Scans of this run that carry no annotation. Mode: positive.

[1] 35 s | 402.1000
m/z (Th)	Abund
402.103	79
232.931	7
228.087	100
210.077	25
180.066	10
154.050	83

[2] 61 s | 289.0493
m/z (Th)	Abund
279.065	30
261.055	100
243.044	7
235.075	7
217.065	19
215.049	9
192.033	12
174.022	6
90.977	5
84.960	2

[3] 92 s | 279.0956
m/z (Th)	Abund
279.095	100
266.954	3
237.907	4
219.057	17
193.061	19
177.054	3
166.050	20
149.023	21
87.044	41
80.948	16

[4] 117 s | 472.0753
m/z (Th)	Abund
444.081	24
426.071	73
408.063	7
366.049	11
342.050	23
324.039	74
300.039	100
282.028	28
264.016	9
219.018	8

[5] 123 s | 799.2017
m/z (Th)	Abund
426.101	100
409.099	3
396.091	14
246.037	3
231.048	41
218.043	2
203.053	16
191.055	12
185.042	76
169.047	3

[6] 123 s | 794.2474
m/z (Th)	Abund
242.066	48
224.055	100
212.056	10
196.061	58
194.044	17
181.037	10
166.050	12
153.054	4

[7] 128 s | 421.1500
m/z (Th)	Abund
242.066	17
224.056	100
196.061	62
181.037	13
153.054	8
137.047	7

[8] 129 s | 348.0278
m/z (Th)	Abund
307.000	26
265.975	40
255.990	46
239.995	50
237.979	32
221.985	23
212.001	23
209.985	100
181.990	55
151.979	23

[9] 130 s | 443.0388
m/z (Th)	Abund
296.007	52
277.997	44
268.013	14
258.028	17
242.034	11
240.018	28
224.023	29
194.012	13
102.970	15
84.960	100

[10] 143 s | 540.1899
m/z (Th)	Abund
358.993	6
325.995	7
209.081	100
181.086	32
177.055	31
166.963	22
153.091	12
149.060	40
125.059	5
121.065	16

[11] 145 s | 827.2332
m/z (Th)	Abund
440.116	26
409.098	100
379.088	38
246.037	23
231.048	24
230.043	12
185.042	31
169.047	22
157.047	16
113.021	13

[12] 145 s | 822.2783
m/z (Th)	Abund
256.082	22
226.071	6
225.063	8
224.056	38
196.061	100
194.045	10
181.037	11
166.050	31
153.055	6
137.047	3

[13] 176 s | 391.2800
m/z (Th)	Abund
378.047	3
167.034	13
166.050	3
149.023	100

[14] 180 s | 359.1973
m/z (Th)	Abund
314.138	61
177.055	100
145.028	17
121.065	18

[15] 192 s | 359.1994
m/z (Th)	Abund
314.138	56
242.221	4
236.227	4
198.830	4
177.055	100
145.028	7
126.965	3
121.065	20

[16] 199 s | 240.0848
m/z (Th)	Abund
240.085	17
195.120	2
172.097	100
158.081	34
87.044	66

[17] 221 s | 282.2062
m/z (Th)	Abund
282.203	100
219.138	97
209.154	71
191.144	46
173.133	42
159.117	73
125.059	47
123.117	47
113.060	39
107.085	61

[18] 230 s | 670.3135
m/z (Th)	Abund
462.191	54
351.087	42
325.107	100
323.091	3
307.096	47
293.080	24
292.073	5
265.085	11
201.055	11
121.065	13

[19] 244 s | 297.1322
m/z (Th)	Abund
297.130	54
250.938	17
232.928	36
204.933	5
133.065	100
107.085	4
83.049	4
81.070	5

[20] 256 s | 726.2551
m/z (Th)	Abund
407.954	4
351.087	98
325.107	4
323.090	18
308.067	6
307.095	13
292.068	3
221.080	12
147.044	100
119.049	12

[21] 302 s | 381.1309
m/z (Th)	Abund
381.131	100
323.160	51
300.190	5
104.037	4

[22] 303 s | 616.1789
m/z (Th)	Abund
616.177	100
557.166	51
522.005	3
498.149	12
446.774	3
382.709	3
313.273	7

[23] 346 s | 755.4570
m/z (Th)	Abund
755.460	100
643.463	1
600.508	3
475.219	22
458.360	1
453.236	13
325.211	21
196.995	6
156.964	16
124.937	4

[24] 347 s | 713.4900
m/z (Th)	Abund
464.299	9
408.239	47
352.177	100
334.165	88
316.155	29
306.168	20
288.159	43
270.150	25
243.137	8
242.154	20

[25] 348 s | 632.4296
m/z (Th)	Abund
572.392	6
394.448	4
326.700	3
271.117	14
244.132	4
211.096	100
193.086	7
177.965	3
131.040	3
116.961	3

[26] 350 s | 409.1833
m/z (Th)	Abund
391.355	2
204.088	25
172.115	100
116.053	78
89.042	4

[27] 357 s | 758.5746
m/z (Th)	Abund
671.524	13
281.101	3
184.073	100
125.000	4
86.096	12

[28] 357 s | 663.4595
m/z (Th)	Abund
607.388	54
585.249	9
551.326	100
495.264	70
439.202	74
383.142	31
351.215	31
327.077	37
91.930	9
91.925	9

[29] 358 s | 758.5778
m/z (Th)	Abund
684.553	3
671.521	20
281.102	2
184.073	100
125.000	5
86.096	10

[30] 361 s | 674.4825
m/z (Th)	Abund
635.843	3
421.257	4
313.165	20
306.855	3
294.132	3
257.102	51
239.092	100
221.081	19
211.097	6
193.086	20

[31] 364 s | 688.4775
m/z (Th)	Abund
688.476	100
628.454	14
576.349	3
516.327	12
404.205	3
308.149	8
262.144	4
253.106	15
244.134	8
216.138	4

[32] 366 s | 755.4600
m/z (Th)	Abund
755.460	100
535.350	3
475.217	23
453.238	12
412.857	3
373.037	3
325.211	20
196.995	4
156.964	20
91.929	4

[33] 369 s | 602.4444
m/z (Th)	Abund
602.440	100
490.315	9
269.102	18
255.085	31
227.091	21
209.081	25
181.086	8
165.091	7
163.075	7
135.080	7

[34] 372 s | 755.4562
m/z (Th)	Abund
755.460	100
585.064	3
494.495	3
475.220	29
453.238	15
325.210	20
286.933	3
196.995	9
156.964	18
91.926	3

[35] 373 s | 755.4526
m/z (Th)	Abund
755.458	100
600.509	3
532.466	3
475.218	24
453.237	11
325.210	29
295.190	3
196.995	6
156.964	20
124.938	5

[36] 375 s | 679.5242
m/z (Th)	Abund
679.517	31
595.468	10
521.395	28
465.332	19
409.268	24
391.259	100
335.196	23
297.143	8
279.134	48
251.138	19

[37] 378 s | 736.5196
m/z (Th)	Abund
736.517	100
665.391	2
654.886	2
624.502	3
474.378	16
456.366	7
368.237	2
236.149	36
144.102	4
91.926	3

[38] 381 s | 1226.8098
m/z (Th)	Abund
259.169	100
219.175	11
219.102	9
203.106	16

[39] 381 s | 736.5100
m/z (Th)	Abund
607.916	7
498.381	10
480.366	10
474.377	41
456.369	26
431.278	5
299.269	5
236.149	100
201.023	6
144.102	24

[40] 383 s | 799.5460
m/z (Th)	Abund
788.892	8
748.059	7
731.461	100
640.711	8
519.294	9
475.217	11
383.714	7
277.252	6
156.963	7

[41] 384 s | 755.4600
m/z (Th)	Abund
755.460	100
642.243	2
619.793	2
475.220	27
453.239	9
429.730	3
325.211	14
196.996	4
156.964	22
124.938	4

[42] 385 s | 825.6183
m/z (Th)	Abund
800.626	4
797.287	5
757.478	5
352.177	39
334.165	100
316.155	6
306.169	22
288.160	30
260.164	23
91.928	7

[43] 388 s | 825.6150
m/z (Th)	Abund
757.470	12
352.176	100
334.165	90
316.154	20
306.170	23
288.159	31
270.148	25
260.164	23
243.138	5
242.154	28

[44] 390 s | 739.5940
m/z (Th)	Abund
308.149	100
290.138	17
280.154	4
272.128	9
262.144	11
244.134	16
234.148	20
216.138	8
189.128	2
153.054	3

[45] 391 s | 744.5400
m/z (Th)	Abund
744.537	100
684.516	17
572.388	6
397.384	27
349.283	5
341.704	4
308.148	6
305.171	5
253.107	6
126.052	4

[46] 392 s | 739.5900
m/z (Th)	Abund
326.160	6
308.149	100
290.138	13
280.154	7
272.128	6
262.144	13
244.133	23
234.149	10
218.154	2
216.139	13

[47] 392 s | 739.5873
m/z (Th)	Abund
326.159	8
308.149	100
290.138	20
280.153	9
272.128	6
262.144	14
244.133	26
234.148	8
217.122	6
216.138	13

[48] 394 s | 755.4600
m/z (Th)	Abund
755.461	100
600.515	3
527.094	3
475.219	29
453.239	12
325.211	29
277.175	2
196.995	3
156.964	21
124.938	4

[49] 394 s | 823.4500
m/z (Th)	Abund
755.460	100
575.915	4
502.781	5
475.219	25
453.239	5
370.281	4
325.211	20
196.995	5
156.964	8
91.931	4

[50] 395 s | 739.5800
m/z (Th)	Abund
326.160	13
308.149	100
290.138	14
280.153	10
272.128	7
262.143	19
244.133	16
234.150	8
216.139	14
174.128	7

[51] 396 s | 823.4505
m/z (Th)	Abund
755.464	100
475.218	21
453.237	12
325.210	20
237.143	5
156.964	11
148.050	5

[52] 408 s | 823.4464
m/z (Th)	Abund
755.460	100
547.318	5
543.664	4
475.221	19
453.238	7
393.850	4
357.243	4
325.211	20
156.964	6
124.938	5

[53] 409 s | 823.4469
m/z (Th)	Abund
755.460	100
743.765	4
615.035	4
489.207	4
475.218	21
460.672	5
325.210	7
156.963	18
92.100	4
91.928	7

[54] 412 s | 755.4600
m/z (Th)	Abund
755.461	100
475.219	30
453.240	11
432.712	2
325.212	23
196.995	2
156.964	13
125.846	2
124.938	7

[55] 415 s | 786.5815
m/z (Th)	Abund
575.504	14
541.887	4
381.413	4
337.273	21
313.273	24
184.073	100
108.948	3
91.926	8
86.097	14

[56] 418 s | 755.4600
m/z (Th)	Abund
755.460	100
603.694	2
475.220	23
453.239	11
378.688	2
325.212	23
196.996	8
156.964	16
132.965	2
75.013	2

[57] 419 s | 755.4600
m/z (Th)	Abund
755.460	100
475.220	24
453.238	12
325.210	27
196.995	8
156.964	20
145.928	2
124.938	3

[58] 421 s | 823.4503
m/z (Th)	Abund
755.461	100
670.510	5
475.221	27
453.238	5
326.822	5
325.210	20
278.138	8
156.964	9
80.925	5

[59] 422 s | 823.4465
m/z (Th)	Abund
755.461	100
475.218	21
453.235	9
390.782	4
325.211	23
278.137	5
232.132	5
156.964	5
152.824	5
84.091	5

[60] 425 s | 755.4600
m/z (Th)	Abund
755.461	100
475.219	24
453.240	14
325.211	22
269.304	2
241.890	2
196.996	4
175.828	2
156.964	21

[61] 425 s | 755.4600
m/z (Th)	Abund
755.461	100
600.508	3
475.219	26
453.236	15
325.212	28
196.995	9
156.964	25
124.937	3
91.927	3

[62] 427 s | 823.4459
m/z (Th)	Abund
755.460	100
519.028	5
492.534	5
475.219	20
453.239	9
391.677	5
325.212	11
156.963	10
133.162	5
91.929	7

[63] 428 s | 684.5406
m/z (Th)	Abund
666.631	6
313.128	15
295.117	8
257.065	16
239.055	100
221.045	56
195.065	8
177.055	13
149.060	58
91.927	7

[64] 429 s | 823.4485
m/z (Th)	Abund
755.459	100
617.794	5
475.218	16
427.261	5
365.138	4
344.259	4
325.211	16
271.278	5
180.820	4
156.964	8

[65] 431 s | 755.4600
m/z (Th)	Abund
755.461	100
475.219	28
453.237	11
325.211	25
196.996	3
188.162	2
156.964	19
124.938	4
93.084	2
91.927	3

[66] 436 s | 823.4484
m/z (Th)	Abund
815.060	6
755.460	100
624.198	6
475.218	22
325.211	11
167.116	6
156.963	17
151.049	6

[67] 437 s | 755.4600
m/z (Th)	Abund
755.460	100
608.164	2
475.220	24
453.240	9
449.092	2
325.211	27
210.858	2
196.995	8
156.964	21
124.938	3

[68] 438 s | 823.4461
m/z (Th)	Abund
755.460	100
475.219	27
325.211	28
290.747	6
264.851	5
221.201	5
196.994	7
156.963	9
149.950	5
143.926	4

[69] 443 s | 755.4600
m/z (Th)	Abund
755.461	100
705.007	2
475.220	23
453.238	14
375.182	2
325.211	25
196.995	4
187.825	2
156.964	17
124.938	3

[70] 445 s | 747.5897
m/z (Th)	Abund
747.589	100
353.230	29
351.214	47
126.987	7
123.087	6
76.992	6

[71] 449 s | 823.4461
m/z (Th)	Abund
790.852	5
755.461	100
690.995	5
475.221	5
453.235	5
401.080	5
327.818	4
325.212	10
156.964	17
97.948	5

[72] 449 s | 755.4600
m/z (Th)	Abund
755.459	100
475.221	20
453.237	15
361.429	2
325.211	28
196.995	3
192.968	2
156.963	17
137.098	2
124.938	8

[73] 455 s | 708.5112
m/z (Th)	Abund
663.454	46
607.391	63
551.328	51
495.266	100
439.203	55
383.141	30
327.077	12

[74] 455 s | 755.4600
m/z (Th)	Abund
755.460	100
687.443	9
475.219	24
453.237	14
437.385	3
419.197	3
325.212	20
196.995	4
156.964	24
124.937	4

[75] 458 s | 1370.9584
m/z (Th)	Abund
664.458	66
663.454	73
608.396	42
607.391	50
552.333	34
551.328	53
496.269	57
495.266	100
440.207	18
439.204	47

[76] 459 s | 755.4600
m/z (Th)	Abund
755.460	100
687.438	8
475.217	22
453.239	11
325.211	27
196.995	9
177.955	2
156.964	23
124.937	9
111.137	2

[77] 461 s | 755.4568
m/z (Th)	Abund
755.461	100
614.482	1
475.220	25
453.238	12
419.195	1
325.211	24
196.995	6
184.074	1
156.964	21
124.938	6

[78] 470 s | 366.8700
m/z (Th)	Abund
338.804	11
316.821	2
290.836	2
289.832	3
220.935	23
176.097	2
90.977	100

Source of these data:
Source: Zea mays, Bacillus subtilis
MS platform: Q-Exactive
Preparation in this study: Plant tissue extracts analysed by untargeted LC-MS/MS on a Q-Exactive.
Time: time point T3
Material: root
Dataset: Corn Time Laps II
Keywords: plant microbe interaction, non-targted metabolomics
